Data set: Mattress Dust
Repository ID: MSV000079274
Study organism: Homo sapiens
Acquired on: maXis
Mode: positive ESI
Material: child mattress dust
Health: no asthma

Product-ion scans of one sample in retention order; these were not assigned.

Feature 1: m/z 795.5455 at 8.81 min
795.5429 <999>
133.0861 <10>

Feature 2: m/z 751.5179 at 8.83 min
751.5167 <999>

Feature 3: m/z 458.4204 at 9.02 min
339.3260 <999>
340.3296 <211>
458.4203 <136>
341.3325 <34>

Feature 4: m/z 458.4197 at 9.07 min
339.3249 <999>
340.3287 <336>
458.4171 <157>
341.3322 <38>

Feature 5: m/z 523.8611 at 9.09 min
133.0867 <999>
166.0925 <538>
309.2744 <454>
144.0789 <430>
333.1881 <430>
377.2104 <410>
177.1123 <380>

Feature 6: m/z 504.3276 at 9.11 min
504.3259 <999>
133.0861 <60>
311.2957 <58>
333.1855 <54>
177.1120 <52>
144.0778 <50>
166.0892 <46>
377.2166 <44>
481.2589 <28>

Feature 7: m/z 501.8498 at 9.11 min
177.1133 <999>
133.0856 <888>
311.2946 <873>
481.2653 <604>
144.0770 <487>
166.0903 <405>
419.2268 <360>
333.1890 <348>

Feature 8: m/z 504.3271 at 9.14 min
504.3271 <999>
311.2932 <214>
144.0777 <124>
133.0867 <64>
333.1867 <59>
377.2125 <56>
375.1932 <51>

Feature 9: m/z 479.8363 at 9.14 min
133.0865 <999>
177.1126 <894>
144.0775 <753>
134.0908 <439>
333.1910 <417>
221.1374 <347>
289.1641 <325>

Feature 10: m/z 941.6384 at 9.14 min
941.6380 <999>
133.0892 <29>

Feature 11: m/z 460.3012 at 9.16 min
460.3008 <999>
339.3265 <338>
340.3307 <143>
133.0872 <134>
333.1879 <110>
325.3056 <86>
177.1116 <69>
377.2119 <69>
144.0749 <58>

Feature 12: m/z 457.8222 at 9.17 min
339.3238 <999>
352.3559 <467>
144.0782 <366>
133.0874 <253>
311.2923 <245>
340.3290 <229>
325.3108 <218>
377.2134 <216>
333.1892 <187>
437.2346 <165>

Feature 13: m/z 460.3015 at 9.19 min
460.3010 <999>
339.3253 <330>
311.2965 <118>
325.3092 <80>

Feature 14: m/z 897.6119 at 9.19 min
897.6108 <999>

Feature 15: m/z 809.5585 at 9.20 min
809.5582 <999>
133.0892 <19>

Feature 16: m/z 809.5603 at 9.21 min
809.5590 <999>
806.6030 <8>

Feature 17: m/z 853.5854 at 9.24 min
853.5864 <999>
765.5424 <36>

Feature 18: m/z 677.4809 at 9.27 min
677.4813 <999>
133.0878 <19>

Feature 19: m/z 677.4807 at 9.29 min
677.4799 <999>
184.0699 <9>

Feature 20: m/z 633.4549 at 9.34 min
633.4549 <999>

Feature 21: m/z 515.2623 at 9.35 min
515.2625 <999>
395.3137 <110>
142.9386 <80>
435.3680 <57>
133.0897 <35>

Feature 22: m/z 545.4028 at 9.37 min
545.4026 <999>

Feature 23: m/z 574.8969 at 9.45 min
133.0852 <999>
144.0770 <854>
177.1145 <605>
421.2301 <371>
188.1028 <339>
377.2184 <323>
399.2715 <297>
333.1874 <284>
155.0970 <276>
569.3098 <276>

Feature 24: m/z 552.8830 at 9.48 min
177.1116 <999>
377.2102 <889>
144.0753 <589>
133.0852 <562>
166.0873 <435>
333.1851 <413>
419.2318 <313>
221.1398 <298>
457.3126 <286>
427.2964 <279>
375.1938 <264>

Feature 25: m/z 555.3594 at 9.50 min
555.3589 <999>
177.1112 <69>
133.0851 <47>
377.2147 <43>
333.1856 <36>
144.0774 <32>

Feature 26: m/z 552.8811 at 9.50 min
144.0758 <999>
133.0865 <820>
177.1098 <697>
333.1823 <444>
221.1320 <411>
377.2153 <353>
443.2886 <314>

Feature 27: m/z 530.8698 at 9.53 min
177.1108 <999>
283.2610 <674>
133.0866 <487>
525.2832 <465>
144.0769 <447>
333.1894 <444>
284.2678 <440>
124.0817 <382>

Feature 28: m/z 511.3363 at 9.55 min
511.3351 <999>
144.0779 <57>
166.0874 <57>
133.0869 <52>
421.2392 <45>
333.1884 <42>
177.1148 <35>
481.2686 <35>
221.1372 <32>

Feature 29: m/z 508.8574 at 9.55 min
133.0861 <999>
177.1126 <868>
166.0884 <798>
144.0763 <567>
333.1904 <470>
377.2159 <387>
507.2788 <304>
471.3365 <259>

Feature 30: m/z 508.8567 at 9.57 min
144.0768 <999>
133.0861 <878>
177.1122 <554>
333.1839 <538>
377.2154 <538>
221.1388 <402>
481.2571 <386>
166.0938 <326>
375.1994 <326>

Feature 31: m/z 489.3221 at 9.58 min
489.3211 <999>
177.1122 <86>
133.0872 <85>
481.2622 <78>
333.1849 <71>
166.0887 <45>
421.2377 <45>
289.1624 <44>
377.2122 <41>
144.0769 <41>
331.1734 <40>
463.2558 <40>

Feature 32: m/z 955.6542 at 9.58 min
955.6536 <999>
133.0874 <38>
951.6946 <32>
177.1160 <17>

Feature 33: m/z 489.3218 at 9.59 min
489.3213 <999>
133.0859 <85>
144.0790 <63>
481.2615 <63>
333.1853 <41>
221.1382 <38>
421.2354 <38>
177.1117 <37>
377.2120 <29>
166.0877 <29>

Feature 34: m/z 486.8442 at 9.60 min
177.1146 <999>
481.2582 <926>
133.0861 <913>
333.1895 <713>
144.0755 <682>
377.2107 <572>
166.0875 <568>
221.1402 <420>
289.1613 <413>
178.1126 <389>

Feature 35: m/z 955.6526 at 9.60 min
955.6531 <999>
133.0858 <28>
951.6957 <20>

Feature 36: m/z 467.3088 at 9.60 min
467.3075 <999>
281.2479 <142>
133.0869 <110>
166.0881 <58>
177.1121 <51>
377.2131 <46>
144.0756 <45>
221.1428 <42>

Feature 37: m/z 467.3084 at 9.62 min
467.3075 <999>
281.2475 <174>
133.0864 <97>
177.1110 <95>
309.2756 <53>
282.2467 <49>
102.0680 <46>
173.0764 <46>
144.0774 <43>
333.1868 <43>

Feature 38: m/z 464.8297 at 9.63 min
133.0869 <999>
309.2802 <931>
144.0753 <921>
166.0882 <667>
177.1127 <577>
333.1860 <548>
281.2486 <525>
287.1411 <464>
377.2066 <438>
419.2263 <364>

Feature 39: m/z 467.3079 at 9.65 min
467.3071 <999>
309.2785 <256>
281.2490 <146>
310.2797 <140>
133.0862 <99>
443.2930 <90>
333.1808 <86>
177.1085 <82>

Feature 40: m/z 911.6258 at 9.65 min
911.6256 <999>
133.0880 <39>

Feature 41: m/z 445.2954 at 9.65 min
445.2930 <999>
445.7944 <493>

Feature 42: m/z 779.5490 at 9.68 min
779.5480 <999>
184.0741 <31>
133.0838 <10>

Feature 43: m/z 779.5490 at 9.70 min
779.5483 <999>
184.0752 <12>
133.0857 <7>
177.1102 <6>

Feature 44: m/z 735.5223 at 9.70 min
735.5203 <999>
133.0871 <21>
184.0740 <20>
177.1127 <17>
311.2906 <14>

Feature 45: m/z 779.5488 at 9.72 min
779.5478 <999>
133.0854 <7>

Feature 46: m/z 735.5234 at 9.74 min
735.5234 <999>

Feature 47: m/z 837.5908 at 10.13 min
837.5894 <999>
835.5873 <32>

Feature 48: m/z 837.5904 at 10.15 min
837.5905 <999>
835.5670 <42>

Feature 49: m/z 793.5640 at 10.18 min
793.5627 <999>
791.5484 <23>

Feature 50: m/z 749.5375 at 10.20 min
749.5388 <999>
747.5138 <26>

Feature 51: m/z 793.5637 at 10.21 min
793.5637 <999>
184.0757 <38>
791.5515 <33>

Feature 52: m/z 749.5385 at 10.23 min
749.5379 <999>
747.5211 <23>

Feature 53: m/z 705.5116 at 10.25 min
705.5125 <999>
309.2806 <60>
310.2828 <24>
703.4896 <19>
184.0717 <18>
321.2403 <16>
323.2574 <13>
307.2607 <13>
133.0883 <12>
305.2501 <11>

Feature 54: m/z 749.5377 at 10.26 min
749.5367 <999>
747.5198 <113>
385.2329 <93>
184.0750 <86>
133.0917 <54>

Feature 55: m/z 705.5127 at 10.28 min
705.5110 <999>
309.2808 <92>
703.4890 <43>
307.2649 <36>
311.2936 <33>
184.0723 <33>
310.2769 <32>
321.2434 <23>
323.2581 <19>
145.1250 <17>

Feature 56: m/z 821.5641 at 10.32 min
821.5616 <999>
819.5755 <210>
422.3282 <99>
173.1162 <60>
563.3707 <52>
621.4081 <52>

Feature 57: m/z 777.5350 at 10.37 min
777.5353 <999>
775.5540 <106>
184.0754 <47>

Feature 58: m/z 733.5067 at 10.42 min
733.5062 <999>
731.5323 <53>

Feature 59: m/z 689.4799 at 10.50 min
689.4819 <999>
184.0744 <55>

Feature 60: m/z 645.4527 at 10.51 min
645.4544 <999>

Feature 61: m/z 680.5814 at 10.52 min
283.2631 <999>
323.2586 <445>
680.5826 <376>
284.2680 <239>
311.2960 <144>
324.2617 <108>
325.2737 <87>
307.2656 <86>
310.2787 <47>
312.2979 <45>

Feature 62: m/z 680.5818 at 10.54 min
283.2645 <999>
323.2591 <645>
680.5803 <432>
284.2661 <201>
324.2584 <136>
311.2938 <127>
325.2729 <97>
309.2784 <91>
297.2400 <53>
295.2279 <45>
307.2637 <43>

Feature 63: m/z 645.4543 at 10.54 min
645.4550 <999>
643.4764 <47>

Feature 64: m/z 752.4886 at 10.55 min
752.4879 <999>
750.5098 <62>
166.0896 <60>
283.2586 <60>
177.1120 <57>
232.1304 <55>
115.0763 <50>
133.0869 <48>
333.1859 <48>

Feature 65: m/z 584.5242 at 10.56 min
255.2323 <999>
227.2008 <782>
283.2636 <618>
584.5251 <298>
199.1697 <215>
311.2947 <201>
284.2682 <170>
228.2040 <169>
256.2358 <146>
312.2948 <48>
257.2435 <39>
229.2097 <35>
200.1739 <33>

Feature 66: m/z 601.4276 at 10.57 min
601.4285 <999>
189.0560 <131>
321.1464 <62>
135.0443 <58>
322.1498 <27>

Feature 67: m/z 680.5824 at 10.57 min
283.2633 <999>
680.5831 <535>
323.2576 <530>
284.2636 <225>
325.2718 <209>
311.2941 <147>
324.2596 <143>
295.2264 <78>
309.2790 <77>
678.5992 <69>
312.2965 <56>
307.2646 <51>
279.2294 <48>
677.4274 <47>

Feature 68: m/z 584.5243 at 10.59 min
255.2322 <999>
227.2008 <700>
283.2630 <502>
584.5241 <278>
199.1688 <249>
311.2950 <211>
284.2651 <190>
256.2354 <163>
228.2050 <115>
312.2973 <80>
257.2396 <54>
200.1751 <33>

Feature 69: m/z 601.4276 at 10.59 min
601.4266 <999>
189.0544 <334>
321.1503 <98>
190.0581 <92>
599.4453 <62>
161.0964 <56>
135.0452 <39>
293.1481 <30>
161.0576 <27>

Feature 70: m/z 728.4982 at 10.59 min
728.4976 <999>
177.1106 <424>
144.0764 <204>
133.0864 <189>
175.1316 <189>
309.2748 <189>
447.2861 <155>
377.2107 <148>
421.2426 <142>
463.2539 <140>

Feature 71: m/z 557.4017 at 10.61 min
557.4023 <999>
555.4175 <47>

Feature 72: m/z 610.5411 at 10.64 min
283.2637 <999>
255.2329 <869>
253.2169 <789>
281.2487 <698>
309.2800 <667>
227.2014 <619>
610.5372 <506>
284.2664 <282>
282.2509 <246>
254.2209 <228>
310.2820 <177>
228.2036 <170>
256.2337 <120>
143.1076 <72>
608.4879 <50>

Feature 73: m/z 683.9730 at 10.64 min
283.2638 <999>
144.0769 <805>
311.2950 <701>
133.0875 <698>
323.2583 <580>
307.2621 <467>
177.1128 <350>
325.2735 <338>
421.2452 <294>
681.4326 <284>
232.1312 <259>
309.2774 <258>
680.4501 <246>
377.2147 <223>
333.1909 <215>
178.1149 <209>
324.2628 <204>

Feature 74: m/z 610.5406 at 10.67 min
283.2632 <999>
253.2155 <841>
255.2320 <547>
281.2488 <513>
227.2019 <497>
610.5413 <446>
309.2810 <319>
254.2191 <250>
256.2339 <209>
284.2660 <145>
282.2523 <110>
228.2041 <109>
310.2840 <74>
